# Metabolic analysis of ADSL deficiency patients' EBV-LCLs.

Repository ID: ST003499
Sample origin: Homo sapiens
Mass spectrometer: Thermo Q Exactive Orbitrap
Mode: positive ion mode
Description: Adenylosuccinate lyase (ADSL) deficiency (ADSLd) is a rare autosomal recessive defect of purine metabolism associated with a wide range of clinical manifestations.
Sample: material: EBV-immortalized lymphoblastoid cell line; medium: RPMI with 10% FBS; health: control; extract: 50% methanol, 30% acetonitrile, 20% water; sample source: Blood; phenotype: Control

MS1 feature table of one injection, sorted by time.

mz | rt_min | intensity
217.950 | 14.33 | 1.6e5
226.068 | 14.33 | 1.5e5
483.992 | 14.33 | 1.5e5
714.811 | 14.33 | 9.1e4
830.588 | 14.35 | 8.5e4
182.081 | 14.35 | 8.4e4
284.889 | 14.37 | 1.8e5
170.118 | 14.37 | 1.4e5
142.086 | 14.41 | 1.8e5
335.158 | 14.41 | 9.3e4
344.185 | 14.41 | 8.0e4
115.087 | 14.45 | 4.7e5
98.984 | 14.50 | 3.9e5
212.106 | 14.54 | 1.9e5
204.922 | 14.54 | 1.6e5
164.930 | 14.56 | 6.9e5
239.089 | 14.56 | 1.2e5
140.071 | 14.56 | 1.2e5
118.090 | 14.58 | 1.5e5
139.050 | 14.58 | 1.5e5
189.135 | 14.60 | 2.1e5
186.124 | 14.65 | 1.9e5
183.110 | 14.65 | 1.5e5
217.118 | 14.67 | 1.3e5
98.984 | 14.69 | 4.5e5
186.912 | 14.69 | 2.5e5
358.050 | 14.69 | 1.4e5
212.064 | 14.69 | 1.1e5
348.990 | 14.69 | 9.9e4
153.091 | 14.69 | 9.6e4
255.098 | 14.71 | 2.3e5
187.108 | 14.71 | 1.7e5
158.118 | 14.71 | 1.1e5
175.144 | 14.73 | 4.8e5
212.082 | 14.82 | 8.0e4
98.984 | 14.84 | 3.8e5
322.077 | 14.84 | 3.3e5
124.076 | 14.84 | 7.9e4
830.922 | 14.88 | 8.7e4
211.133 | 14.90 | 8.4e4
